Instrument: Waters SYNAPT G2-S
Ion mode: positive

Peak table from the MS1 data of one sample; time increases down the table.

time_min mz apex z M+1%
1.95 343.293 1.5e2 - -
1.95 205.162 1.6e2 - -
1.95 147.011 1.5e2 - -
1.95 125.108 1.8e2 - -
1.95 131.974 1.4e2 - -
1.95 492.277 2.2e2 - -
1.95 301.286 2.1e2 - -
1.96 159.970 1.8e2 - -
1.96 150.113 1.6e2 - -
1.97 448.253 1.3e2 - -
1.98 256.965 1.8e2 - -
1.99 194.117 2.0e2 - -
1.99 240.231 1.8e2 - -
2.00 111.092 3.0e2 - -
2.00 154.977 2.5e2 - -
2.00 113.951 1.9e2 - -
2.00 187.127 1.9e2 - -
2.01 301.284 1.5e2 - -
2.01 514.293 1.3e2 - -
2.04 272.940 1.3e2 - -
2.04 291.137 3.0e2 - -
2.04 199.182 1.3e2 - -
2.05 279.092 2.0e2 - -
2.05 448.254 2.1e2 - -
2.06 447.275 1.5e2 - -
2.06 256.963 1.5e2 - -
2.07 156.976 2.0e2 - -
2.08 325.216 1.6e2 - -
2.09 240.231 1.7e2 - -
2.09 492.282 2.0e2 - -
2.10 267.968 1.5e2 - -
2.10 154.977 2.6e2 - -
2.10 171.148 1.9e2 - -
2.11 171.149 2.2e2 - -
2.12 391.203 1.5e2 - -
2.12 131.974 1.4e2 - -
2.12 156.977 1.4e2 - -
2.13 240.231 1.9e2 - -
2.13 291.135 2.9e2 - -
2.14 139.124 1.9e2 - -
2.14 492.279 2.2e2 - -
2.15 129.103 1.6e2 - -
2.15 205.161 1.4e2 - -
2.15 279.092 2.4e2 - -
2.16 331.212 1.5e2 - -
2.16 256.966 2.5e2 - -
2.17 230.247 1.8e2 - -
2.17 448.252 2.1e2 - -
2.18 272.935 1.7e2 - -
2.20 514.292 1.4e2 - -
2.20 131.974 1.3e2 - -
2.22 194.117 1.7e2 - -
2.22 153.138 1.5e2 - -
2.23 96.961 1.3e2 - -
2.23 199.180 1.3e2 - -
2.24 153.979 2.0e2 - -
2.28 157.974 2.7e2 - -
2.28 96.961 1.7e2 - -
2.28 448.256 2.3e2 - -
2.28 154.977 2.2e2 - -
2.28 272.936 2.2e2 - -
2.29 98.962 1.3e2 - -
2.30 150.113 2.1e2 - -
2.30 171.112 1.7e2 - -
2.31 274.180 1.7e2 - -
2.32 301.283 2.5e2 - -
2.32 175.985 1.6e2 - -
2.32 230.248 1.3e2 - -
2.33 124.025 1.4e2 - -
2.33 446.263 1.8e2 - -
2.33 149.023 1.5e2 - -
2.34 513.311 1.4e2 - -
2.34 199.181 1.8e2 - -
2.35 198.159 1.3e2 - -
2.35 448.255 1.7e2 - -
2.36 331.213 2.6e2 - -
2.37 301.282 1.5e2 - -
2.37 129.103 1.6e2 - -
2.38 447.271 1.8e2 - -
2.38 503.282 1.4e2 - -
2.38 292.139 1.4e2 - -
2.38 325.211 1.4e2 - -
2.38 308.706 1.3e2 - -
2.39 274.179 1.6e2 - -
2.39 301.285 2.0e2 - -
2.39 477.257 1.7e2 - -
2.39 463.244 1.3e2 - -
2.40 492.281 1.9e2 - -
2.40 205.162 1.6e2 - -
2.40 96.961 1.4e2 - -
2.42 159.970 1.5e2 - -
2.43 477.261 2.0e2 - -
2.44 267.969 1.5e2 - -
2.45 194.118 2.5e2 - -
2.45 331.212 2.1e2 - -
2.46 421.235 1.5e2 - -
2.46 179.035 1.8e2 - -
2.49 158.012 2.4e2 - -
2.49 331.215 1.8e2 - -
2.49 156.977 1.8e2 - -
2.49 113.951 1.6e2 - -
2.49 98.961 1.4e2 - -
2.51 514.292 1.4e2 - -
2.51 158.012 3.0e2 - -
2.51 129.102 1.7e2 - -
2.52 124.024 1.8e2 - -
2.52 331.209 1.4e2 - -
2.52 267.967 1.5e2 - -
2.52 388.174 1.3e2 - -
2.52 149.024 1.3e2 - -
2.52 448.254 2.7e2 - -
2.53 205.162 1.7e2 - -
2.53 104.992 1.5e2 - -
2.53 513.312 1.4e2 - -
2.54 256.963 1.7e2 - -
2.56 244.642 1.8e2 - -
2.56 194.117 1.4e2 - -
2.57 187.125 1.7e2 - -
2.57 446.273 1.7e2 - -
2.57 170.129 2.5e2 - -
2.57 359.161 1.5e2 - -
2.58 447.262 2.0e2 - -
2.58 199.180 1.6e2 - -
2.58 124.025 1.6e2 - -
2.58 447.272 2.8e2 - -
2.58 150.112 2.4e2 - -
2.58 262.981 1.9e2 - -
2.59 256.964 1.9e2 - -
2.59 477.264 1.7e2 - -
2.59 463.247 1.7e2 - -
2.59 153.978 1.9e2 - -
2.60 240.231 1.8e2 - -
2.60 194.117 1.4e2 - -
2.60 279.093 2.3e2 - -
2.60 59.061 1.8e2 - -
2.60 331.213 1.8e2 - -
2.61 301.283 2.0e2 - -
2.61 267.969 1.3e2 - -
2.62 156.976 1.4e2 - -
2.63 446.270 2.9e2 - -
2.63 256.965 2.1e2 - -
2.63 187.127 1.6e2 - -
2.63 199.180 1.6e2 - -
2.64 448.253 1.8e2 - -
2.64 129.102 2.3e2 - -
2.64 179.035 1.3e2 - -
2.66 154.977 2.5e2 - -
2.67 211.913 1.7e2 - -
2.67 325.211 1.7e2 - -
2.67 175.985 1.3e2 - -
2.67 279.095 2.7e2 - -
2.68 124.024 1.3e2 - -
2.68 59.061 1.9e2 - -
2.68 267.967 1.9e2 - -
2.68 558.318 1.5e2 - -
2.71 171.149 2.6e2 - -
2.71 150.113 2.2e2 - -
2.72 331.213 3.0e2 - -
2.72 301.284 1.4e2 - -
2.72 477.262 2.6e2 - -
2.73 157.974 2.4e2 - -
2.73 171.112 1.4e2 - -
2.74 279.091 2.7e2 - -
2.74 154.976 2.6e2 - -
2.75 272.936 2.0e2 - -
2.75 269.965 2.4e2 - -
2.75 448.255 2.3e2 - -
2.76 59.060 1.6e2 - -
2.76 157.974 2.5e2 - -
2.77 98.962 1.7e2 - -
2.77 279.093 1.6e2 - -
2.77 179.035 2.3e2 - -
2.77 120.982 1.4e2 - -
2.77 463.245 1.4e2 - -
2.78 111.985 2.6e2 - -
2.78 157.976 2.5e2 - -
2.78 514.297 1.4e2 - -
2.78 240.232 2.3e2 - -
2.79 477.261 1.4e2 - -
2.79 256.963 1.7e2 - -
2.79 156.976 1.4e2 - -
2.79 159.970 2.4e2 - -
2.80 279.090 1.7e2 - -
2.80 211.914 1.5e2 - -
2.80 129.102 2.0e2 - -
2.81 187.125 1.8e2 - -
2.81 205.161 1.6e2 - -
2.81 279.095 1.7e2 - -
2.81 125.107 1.7e2 - -
2.83 269.966 1.6e2 - -
2.83 230.247 1.5e2 - -
2.83 194.116 2.4e2 - -
2.83 252.940 1.3e2 - -
2.84 59.061 1.7e2 - -
2.84 267.968 2.6e2 - -
2.85 358.897 2.0e2 - -
2.85 149.024 1.5e2 - -
2.85 272.936 1.5e2 - -
2.85 150.112 1.8e2 - -
2.85 252.938 1.3e2 - -
